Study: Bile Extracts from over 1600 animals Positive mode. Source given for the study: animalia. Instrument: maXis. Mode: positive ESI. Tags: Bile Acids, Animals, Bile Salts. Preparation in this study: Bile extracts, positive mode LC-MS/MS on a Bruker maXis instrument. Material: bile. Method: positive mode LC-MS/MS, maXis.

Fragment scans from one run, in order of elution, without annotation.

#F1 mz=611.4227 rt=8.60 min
200.9499 ... 1, 608.3947 ... 1
609.3919 ... 1, 609.4625 ... 1
611.4240 ... 100

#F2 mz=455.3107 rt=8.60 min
105.0791 ... 1, 133.0975 ... 1
171.0170 ... 2, 173.0182 ... 1
175.0145 ... 5, 184.8967 ... 1
189.0082 ... 1, 192.9990 ... 1
253.1788 ... 1, 260.1463 ... 1
288.2717 ... 1, 315.1544 ... 6
316.1641 ... 3, 323.6635 ... 1
329.1068 ... 1, 329.1739 ... 11
330.1768 ... 2, 331.1474 ... 1
355.2766 ... 1, 413.2641 ... 4
417.3065 ... 1, 440.2852 ... 2
452.4190 ... 1, 453.3129 ... 3
453.3559 ... 6, 453.3953 ... 5
455.3113 ... 100

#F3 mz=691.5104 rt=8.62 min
171.0659 ... 1, 184.0769 ... 14
185.0791 ... 1, 199.0949 ... 1
226.9538 ... 1, 421.2185 ... 1
688.5007 ... 1, 689.4623 ... 1
689.5084 ... 2, 691.5102 ... 100

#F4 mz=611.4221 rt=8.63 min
200.9533 ... 1, 608.3754 ... 1
608.4418 ... 1, 609.4004 ... 1
609.4612 ... 1, 611.4222 ... 100

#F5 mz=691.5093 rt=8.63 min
184.0754 ... 11, 185.0749 ... 1
218.0803 ... 1, 226.9534 ... 1
688.4933 ... 1, 689.3957 ... 1
689.5084 ... 2, 691.5096 ... 100

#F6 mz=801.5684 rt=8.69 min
117.0881 ... 1, 175.1351 ... 1
184.0730 ... 4, 226.9510 ... 1
227.2016 ... 2, 228.2059 ... 1
365.1317 ... 5, 366.1411 ... 1
371.2375 ... 1, 413.2624 ... 1
421.2363 ... 1, 441.2899 ... 1
797.5374 ... 1, 798.5573 ... 1
799.5211 ... 2, 799.6143 ... 1
799.9749 ... 1, 801.5685 ... 100

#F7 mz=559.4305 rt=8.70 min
120.9753 ... 1, 127.0418 ... 1
130.1630 ... 1, 152.8378 ... 1
155.0691 ... 2, 158.9650 ... 1
171.0634 ... 1, 178.0097 ... 1
185.0962 ... 1, 185.1206 ... 1
199.0972 ... 1, 216.9204 ... 1
226.9495 ... 1, 234.1116 ... 1
235.1684 ... 1, 293.0978 ... 1
293.1341 ... 3, 319.1358 ... 1
321.1521 ... 2, 347.1837 ... 1
383.3189 ... 1, 419.2375 ... 1
419.2675 ... 2, 420.2361 ... 1
420.2772 ... 1, 421.2171 ... 1
433.2895 ... 3, 439.2588 ... 1
492.4048 ... 1, 501.3927 ... 1
508.3466 ... 1, 556.3727 ... 1
556.4317 ... 1, 557.3464 ... 1
557.4418 ... 4, 559.4321 ... 100

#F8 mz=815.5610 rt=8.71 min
175.1347 ... 1, 184.0759 ... 4
186.1253 ... 1, 233.1797 ... 1
365.1381 ... 1, 421.2287 ... 7
422.2439 ... 1, 811.5507 ... 1
812.1386 ... 1, 812.5547 ... 1
813.0858 ... 1, 813.1337 ... 1
813.4263 ... 1, 813.5504 ... 5
814.0297 ... 1, 815.5610 ... 100

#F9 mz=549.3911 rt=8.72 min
127.0443 ... 1, 166.8508 ... 1
173.0068 ... 1, 184.0751 ... 1
184.8928 ... 1, 187.0773 ... 1
195.1095 ... 1, 199.0945 ... 1
206.9560 ... 1, 213.1812 ... 1
218.0869 ... 1, 247.1639 ... 1
258.1602 ... 1, 271.1541 ... 1
289.2302 ... 1, 315.1077 ... 1
316.1563 ... 1, 373.9962 ... 1
413.2700 ... 1, 419.3076 ... 1
420.2459 ... 1, 425.2347 ... 2
431.3342 ... 1, 433.3396 ... 1
437.2633 ... 3, 438.2726 ... 1
447.3394 ... 2, 449.3253 ... 1
479.3730 ... 3, 483.3640 ... 1
509.3436 ... 1, 545.4512 ... 1
546.4233 ... 17, 546.5237 ... 1
547.4113 ... 12, 549.3899 ... 100

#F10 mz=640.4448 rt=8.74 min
173.1572 ... 1, 637.3997 ... 1
637.4422 ... 1, 638.4519 ... 1
638.4945 ... 1, 638.7487 ... 1
640.4443 ... 100

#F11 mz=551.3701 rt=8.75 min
497.2622 ... 3, 548.4116 ... 4
548.6130 ... 9, 549.3914 ... 100
549.6115 ... 7

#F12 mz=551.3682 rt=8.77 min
441.2115 ... 3, 485.3576 ... 2
497.1983 ... 3, 497.2743 ... 18
498.2828 ... 5, 548.4238 ... 4
548.5422 ... 2, 548.5974 ... 9
549.3913 ... 100, 549.5513 ... 3
549.6122 ... 4, 551.3605 ... 73

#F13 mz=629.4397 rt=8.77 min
115.1167 ... 7, 117.0942 ... 6
133.0881 ... 3, 173.1557 ... 35
185.1327 ... 3, 231.1967 ... 15
234.1872 ... 4, 249.2037 ... 3
289.2333 ... 3, 290.2408 ... 3
311.2247 ... 4, 313.1979 ... 3
335.1151 ... 2, 371.2412 ... 5
383.3226 ... 3, 387.2369 ... 4
421.2345 ... 3, 427.2931 ... 3
429.2780 ... 7, 445.2762 ... 3
445.3065 ... 3, 469.3274 ... 3
487.3306 ... 4, 559.3119 ... 3
565.3661 ... 4, 626.4188 ... 5
626.4783 ... 6, 627.3010 ... 5
627.3430 ... 5, 627.4794 ... 100

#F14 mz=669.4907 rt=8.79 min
469.3211 ... 1, 666.4702 ... 1
667.4186 ... 1, 667.4546 ... 1
667.5197 ... 1, 669.4885 ... 100

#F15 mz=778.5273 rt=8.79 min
133.0886 ... 1, 146.9805 ... 2
184.0769 ... 6, 331.2096 ... 2
335.1248 ... 37, 336.1286 ... 6
337.1063 ... 1, 349.0592 ... 1
365.1334 ... 1, 383.3050 ... 1
419.2163 ... 1, 421.2460 ... 1
442.3050 ... 1, 449.3510 ... 1
455.3106 ... 1, 463.3748 ... 1
465.3744 ... 1, 469.2185 ... 1
469.2776 ... 3, 469.3294 ... 13
470.2702 ... 1, 470.3142 ... 3
721.4896 ... 1, 774.4568 ... 1
774.5376 ... 2, 774.5892 ... 2
775.3286 ... 6, 775.5297 ... 4
775.5662 ... 4, 776.2171 ... 1
776.3229 ... 6, 776.4589 ... 1
776.5251 ... 4, 776.5714 ... 3
776.9120 ... 1, 778.5383 ... 100

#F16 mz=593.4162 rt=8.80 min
115.0788 ... 3, 163.1144 ... 3
169.0482 ... 2, 182.8966 ... 3
184.9003 ... 2, 195.1249 ... 4
209.0769 ... 3, 211.0919 ... 7
212.1084 ... 3, 215.0855 ... 2
221.1245 ... 2, 252.8819 ... 3
339.2661 ... 4, 377.3086 ... 3
393.2770 ... 3, 405.2611 ... 2
405.3095 ... 6, 406.3100 ... 6
407.2816 ... 3, 421.2296 ... 3
423.1938 ... 3, 445.2470 ... 3
455.3187 ... 3, 463.2885 ... 3
469.3130 ... 3, 470.3556 ... 4
489.3947 ... 3, 497.2795 ... 3
509.2808 ... 3, 520.4234 ... 2
576.5427 ... 2, 590.4349 ... 31
590.5147 ... 3, 591.4235 ... 25
593.4186 ... 100

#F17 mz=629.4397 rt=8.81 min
115.1227 ... 7, 145.0875 ... 3
161.1422 ... 3, 171.1495 ... 4
173.1531 ... 13, 184.8897 ... 3
200.9547 ... 3, 204.0918 ... 3
218.9242 ... 4, 226.9551 ... 4
231.2009 ... 6, 255.1608 ... 4
257.1218 ... 3, 311.1763 ... 3
338.2788 ... 3, 369.2714 ... 6
384.3235 ... 4, 387.2647 ... 5
427.2941 ... 4, 429.2787 ... 9
430.2973 ... 4, 431.2731 ... 4
445.2792 ... 5, 463.4019 ... 4
466.3953 ... 3, 485.3572 ... 3
489.2986 ... 4, 503.3706 ... 5
507.3304 ... 3, 601.4125 ... 4
603.4311 ... 4, 625.4601 ... 10
626.3293 ... 4, 626.4731 ... 76
627.3301 ... 6, 627.4682 ... 100

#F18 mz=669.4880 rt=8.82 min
95.0642 ... 1, 133.0871 ... 1
135.0081 ... 1, 192.9237 ... 1
200.9501 ... 1, 216.9196 ... 1
226.9457 ... 2, 264.2430 ... 1
289.0908 ... 1, 293.2175 ... 1
299.1882 ... 1, 321.1528 ... 1
326.9055 ... 1, 331.2624 ... 1
335.0663 ... 1, 363.2643 ... 1
383.3372 ... 1, 387.2178 ... 1
429.2797 ... 1, 441.2791 ... 1
447.3745 ... 1, 469.3283 ... 1
475.3226 ... 1, 495.3797 ... 1
554.4081 ... 1, 581.4326 ... 1
633.4077 ... 1, 644.4111 ... 1
665.4752 ... 1, 666.4259 ... 1
666.5629 ... 1, 667.3510 ... 1
667.4119 ... 1, 667.4583 ... 3
667.4956 ... 2, 669.4888 ... 100

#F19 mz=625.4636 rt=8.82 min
204.9825 ... 1, 226.9587 ... 1
331.9438 ... 1, 383.3397 ... 1
393.9618 ... 1, 425.2878 ... 1
455.9780 ... 1, 456.9889 ... 1
475.9901 ... 1, 477.9897 ... 1
539.9757 ... 1, 540.0110 ... 2
541.0150 ... 1, 558.0157 ... 1
622.0318 ... 18, 623.0322 ... 6
623.3676 ... 1, 623.4287 ... 1
623.4808 ... 1, 625.4638 ... 100

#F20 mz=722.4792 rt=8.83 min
146.9833 ... 6, 157.1062 ... 8
169.0907 ... 6, 184.0768 ... 50
185.0771 ... 10, 216.9258 ... 12
226.9541 ... 7, 227.1174 ... 9
233.1776 ... 6, 257.1481 ... 8
271.0745 ... 6, 271.1518 ... 24
273.1377 ... 7, 301.1451 ... 8
335.1121 ... 17, 389.2469 ... 7
413.2644 ... 21, 421.2320 ... 10
429.2774 ... 7, 437.1971 ... 6
449.3621 ... 6, 484.3645 ... 6
500.3599 ... 7, 501.3680 ... 6
519.3956 ... 6, 657.4346 ... 8
666.4908 ... 7, 691.4709 ... 7
697.4701 ... 7, 719.3899 ... 14
719.4963 ... 100, 719.9939 ... 15
720.3430 ... 7, 720.5101 ... 62
720.9573 ... 8

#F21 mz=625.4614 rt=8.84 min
331.9467 ... 1, 351.9559 ... 1
393.9654 ... 2, 413.9745 ... 1
415.9613 ... 1, 415.9874 ... 1
416.9690 ... 1, 425.2828 ... 1
457.9869 ... 1, 475.9842 ... 1
477.9498 ... 1, 477.9923 ... 2
507.3160 ... 1, 540.0092 ... 4
541.0175 ... 1, 558.0222 ... 1
559.0137 ... 1, 621.8272 ... 1
622.0276 ... 26, 622.3962 ... 1
622.4386 ... 1, 622.9387 ... 1
623.0320 ... 7, 623.3876 ... 1
623.4495 ... 2, 625.4634 ... 100

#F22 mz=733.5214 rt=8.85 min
125.0057 ... 1, 146.9837 ... 1
184.0748 ... 9, 200.9625 ... 1
211.0980 ... 1, 225.1096 ... 2
226.9548 ... 2, 227.1918 ... 1
321.1461 ... 2, 335.1262 ... 3
336.1319 ... 1, 337.1247 ... 1
409.3607 ... 1, 421.2298 ... 8
422.2200 ... 2, 423.2006 ... 1
429.2561 ... 1, 449.2242 ... 1
451.2298 ... 2, 463.3052 ... 1
533.3426 ... 1, 533.3884 ... 2
547.3824 ... 3, 647.4025 ... 1
675.4259 ... 1, 705.4941 ... 1
729.5690 ... 2, 730.3845 ... 1
730.5232 ... 3, 730.5585 ... 4
731.1578 ... 1, 731.2919 ... 16
731.3806 ... 1, 731.4468 ... 1
731.5514 ... 7, 733.5206 ... 100

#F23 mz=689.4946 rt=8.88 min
184.0784 ... 4, 195.1045 ... 1
203.1280 ... 1, 225.1109 ... 1
226.9450 ... 1, 228.2068 ... 1
271.1548 ... 1, 365.1342 ... 1
375.2352 ... 1, 413.2558 ... 1
421.2316 ... 1, 435.2320 ... 3
485.3465 ... 1, 489.3449 ... 3
497.3728 ... 1, 498.3893 ... 1
519.3663 ... 2, 563.3580 ... 1
618.4156 ... 1, 685.5134 ... 2
685.5671 ... 1, 686.4841 ... 4
686.5327 ... 3, 687.1336 ... 1
687.2562 ... 2, 687.3830 ... 1
687.4782 ... 4, 687.5208 ... 6
689.4945 ... 100

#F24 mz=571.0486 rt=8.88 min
117.0953 ... 2, 158.9683 ... 3
182.8939 ... 2, 189.1194 ... 2
283.2691 ... 2, 299.1163 ... 2
315.2554 ... 2, 383.3355 ... 10
433.3637 ... 3, 503.4158 ... 2
567.6346 ... 2, 568.3197 ... 2
568.3888 ... 5, 568.4524 ... 8
568.5053 ... 2, 568.5685 ... 4
569.1780 ... 2, 569.3916 ... 52
571.0515 ... 100

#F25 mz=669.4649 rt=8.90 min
173.1514 ... 1, 226.9543 ... 1
648.7747 ... 1, 649.1055 ... 1
649.4404 ... 1, 666.4418 ... 1
667.4191 ... 1, 667.4918 ... 1
669.4649 ... 100

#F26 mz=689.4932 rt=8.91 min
125.0039 ... 2, 166.1078 ... 1
184.0742 ... 6, 199.0985 ... 2
211.2027 ... 1, 225.1075 ... 3
226.9527 ... 3, 249.1019 ... 1
335.1271 ... 2, 389.2375 ... 2
421.2339 ... 3, 422.2006 ... 1
422.2269 ... 2, 433.2851 ... 2
435.2356 ... 3, 436.2388 ... 2
461.2637 ... 1, 469.3184 ... 2
483.3452 ... 2, 485.3294 ... 2
489.3545 ... 4, 505.2901 ... 2
519.3702 ... 2, 623.4105 ... 2
672.5726 ... 2, 685.5187 ... 4
686.2902 ... 2, 686.4555 ... 8
686.5117 ... 13, 686.5550 ... 9
686.6214 ... 2, 687.2413 ... 4
687.3607 ... 2, 687.4086 ... 3
687.5270 ... 14, 689.4948 ... 100

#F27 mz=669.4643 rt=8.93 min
649.0770 ... 1, 649.1091 ... 1
667.4304 ... 1, 669.4650 ... 100

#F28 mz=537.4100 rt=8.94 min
101.0680 ... 1, 102.1294 ... 2
134.1079 ... 1, 147.0854 ... 2
158.9735 ... 1, 181.0858 ... 2
200.9586 ... 2, 215.1185 ... 1
297.8904 ... 2, 299.3051 ... 3
318.7969 ... 2, 370.4283 ... 2
399.1671 ... 2, 434.2855 ... 2
469.3227 ... 3, 471.3438 ... 3
472.3470 ... 2, 495.3575 ... 2
499.3110 ... 2, 522.4814 ... 2
534.3674 ... 3, 535.3273 ... 3
535.4233 ... 7, 537.4101 ... 100

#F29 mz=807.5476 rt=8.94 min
101.0609 ... 4, 157.1197 ... 3
158.9690 ... 8, 175.1328 ... 4
177.1140 ... 5, 184.0750 ... 48
185.0898 ... 4, 185.1110 ... 3
190.9092 ... 3, 216.9279 ... 3
226.9551 ... 17, 233.1774 ... 4
255.1573 ... 3, 335.1209 ... 5
365.1281 ... 13, 409.3617 ... 3
410.3745 ... 3, 413.2594 ... 8
414.2524 ... 3, 416.3840 ... 8
417.3857 ... 5, 421.1694 ... 4
421.2282 ... 20, 422.2476 ... 4
469.3354 ... 3, 483.3050 ... 4
483.3473 ... 6, 484.3553 ... 3
671.4424 ... 6, 747.5129 ... 6
803.5685 ... 8, 804.5226 ... 6
804.5950 ... 11, 805.3126 ... 3
805.5652 ... 18, 807.5448 ... 100

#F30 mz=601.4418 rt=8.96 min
158.9634 ... 1, 186.0521 ... 1
200.9532 ... 1, 212.0901 ... 1
221.1173 ... 1, 226.9464 ... 1
251.1565 ... 1, 309.6940 ... 1
337.2367 ... 1, 419.2473 ... 1
461.2945 ... 1, 469.3111 ... 1
469.3429 ... 1, 475.2968 ... 2
515.3244 ... 1, 516.3218 ... 1
597.4663 ... 1, 598.3806 ... 1
598.4792 ... 5, 599.3481 ... 1
599.4844 ... 11, 601.4420 ... 100

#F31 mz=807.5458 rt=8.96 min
101.0689 ... 4, 158.9684 ... 5
184.0757 ... 70, 185.0846 ... 6
186.1274 ... 8, 226.9157 ... 5
226.9543 ... 26, 252.8743 ... 7
270.9717 ... 5, 335.1036 ... 5
336.1242 ... 5, 337.1046 ... 4
365.1278 ... 26, 371.2396 ... 4
413.2536 ... 7, 416.3714 ... 4
421.2353 ... 24, 422.2379 ... 8
469.2840 ... 5, 469.3242 ... 11
470.3293 ... 5, 483.3571 ... 8
499.4020 ... 5, 671.4344 ... 11
672.4219 ... 4, 672.4626 ... 5
803.4695 ... 6, 803.5510 ... 12
803.6199 ... 6, 804.5507 ... 11
804.5923 ... 16, 805.3119 ... 8
805.4891 ... 7, 805.5458 ... 13
805.5942 ... 19, 807.5497 ... 100

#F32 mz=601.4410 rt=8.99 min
135.0079 ... 1, 158.9664 ... 3
167.0647 ... 1, 168.0783 ... 1
175.1357 ... 1, 186.0448 ... 1
190.9268 ... 1, 198.0729 ... 1
200.9563 ... 2, 203.1569 ... 1
211.1015 ... 1, 219.0643 ... 1
226.9514 ... 2, 227.2140 ... 1
233.1799 ... 1, 254.0882 ... 1
291.1974 ... 1, 321.2304 ... 1
353.2345 ... 1, 373.2367 ... 2
395.3683 ... 1, 401.2624 ... 1
445.3543 ... 1, 468.3369 ... 1
469.3340 ... 3, 475.2967 ... 2
515.2976 ... 1, 515.3438 ... 1
531.4442 ... 1, 545.4130 ... 1
584.5508 ... 1, 597.4838 ... 1
598.4720 ... 11, 599.2670 ... 1
599.4858 ... 25, 601.4438 ... 100

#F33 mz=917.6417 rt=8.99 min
158.9696 ... 3, 226.9566 ... 3
421.2284 ... 9, 469.3268 ... 100
470.2277 ... 3, 470.3296 ... 32
471.3299 ... 7, 473.3818 ... 3
475.3964 ... 2, 913.6099 ... 4
914.6252 ... 5, 915.5858 ... 4
915.6311 ... 4, 917.6542 ... 55

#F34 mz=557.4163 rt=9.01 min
158.1494 ... 1, 158.9662 ... 2
159.1620 ... 1, 162.9848 ... 1
216.9034 ... 1, 216.9318 ... 1
218.9209 ... 1, 226.9527 ... 2
233.1742 ... 1, 252.8882 ... 1
257.2576 ... 1, 261.1466 ... 1
265.1929 ... 1, 282.2843 ... 3
293.2017 ... 1, 297.1480 ... 1
300.2774 ... 2, 303.1317 ... 1
321.1342 ... 2, 375.2143 ... 1
399.3112 ... 1, 415.2558 ... 1
421.2291 ... 2, 431.2718 ... 1
471.3116 ... 1, 487.3701 ... 1
488.3700 ... 1, 497.4005 ... 1
516.3809 ... 1, 553.4366 ... 1
554.3720 ... 2, 554.4464 ... 6
554.6422 ... 1, 555.4537 ... 15
555.5541 ... 1, 557.4181 ... 100

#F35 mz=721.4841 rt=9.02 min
133.0930 ... 2, 184.0750 ... 18
199.1721 ... 2, 203.1355 ... 4
225.1104 ... 11, 226.9510 ... 4
241.1765 ... 3, 242.8266 ... 3
244.1019 ... 2, 253.1048 ... 3
273.2125 ... 2, 335.1126 ... 4
337.1217 ... 4, 421.2242 ... 5
443.2589 ... 2, 446.3282 ... 2
465.1816 ... 3, 465.2463 ... 22
466.2128 ... 3, 466.2565 ... 6
497.3221 ... 5, 497.3817 ... 4
519.2742 ... 4, 519.3640 ... 26
520.3112 ... 2, 520.3693 ... 8
521.3247 ... 3, 521.3864 ... 3
542.4883 ... 2, 573.4084 ... 3
684.3854 ... 2, 717.4813 ... 4
718.5325 ... 6, 719.3284 ... 4
719.5166 ... 11, 721.4932 ... 100

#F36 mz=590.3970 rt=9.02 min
117.0946 ... 3, 181.0911 ... 2
216.9250 ... 4, 226.9483 ... 4
252.8716 ... 5, 321.1546 ... 3
377.3082 ... 2, 389.2490 ... 3
407.2852 ... 4, 421.2294 ... 4
475.3985 ... 2, 519.3893 ... 2
521.3998 ... 2, 521.4548 ... 2
556.0047 ... 3, 570.7072 ... 3
587.2914 ... 3, 587.4161 ... 16
587.4694 ... 21, 588.2981 ... 2
588.3687 ... 5, 588.4469 ... 16
588.5045 ... 6, 588.7078 ... 2
590.4003 ... 100

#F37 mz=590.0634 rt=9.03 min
175.1375 ... 2, 200.9519 ... 1
207.1050 ... 1, 218.9126 ... 1
223.0971 ... 1, 226.9503 ... 2
405.3447 ... 1, 421.2070 ... 1
421.2354 ... 1, 422.2385 ... 1
461.3619 ... 1, 489.3477 ... 1
491.3660 ... 1, 519.3895 ... 1
521.3529 ... 1, 573.3899 ... 1
587.3174 ... 2, 587.4210 ... 7
587.4600 ... 6, 588.3547 ... 3
588.4493 ... 6, 588.5457 ... 2
590.0645 ... 100

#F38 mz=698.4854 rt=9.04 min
173.1584 ... 1, 186.1289 ... 1
226.9550 ... 1, 233.1721 ... 1
421.2219 ... 1, 429.2838 ... 1
563.3806 ... 1, 629.4709 ... 1
677.4238 ... 1, 695.3395 ... 1
695.4854 ... 3, 695.5409 ... 2
696.4862 ... 3, 696.7720 ... 1
698.4868 ... 100

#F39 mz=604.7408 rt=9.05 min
179.1102 ... 5, 200.9601 ... 8
216.9309 ... 6, 225.1185 ... 7
226.9568 ... 6, 237.1524 ... 5
251.1290 ... 5, 284.8098 ... 4
293.2018 ... 5, 293.2189 ... 6
294.2192 ... 4, 321.2413 ... 7
323.1889 ... 4, 352.8437 ... 4
361.2593 ... 4, 370.7284 ... 3
429.2864 ... 4, 461.3217 ... 4
469.2821 ... 3, 469.3307 ... 10
490.4155 ... 4, 503.4084 ... 7
504.3987 ... 3, 531.4393 ... 4
546.3867 ... 4, 547.4299 ... 4
563.3931 ... 7, 589.4682 ... 4
601.2936 ... 5, 601.4451 ... 100
601.5244 ... 5, 602.1562 ... 4
602.2996 ... 5, 602.4471 ... 67

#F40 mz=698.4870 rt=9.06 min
695.4176 ... 1, 695.4834 ... 1
696.4755 ... 1, 696.7926 ... 1
698.4872 ... 100
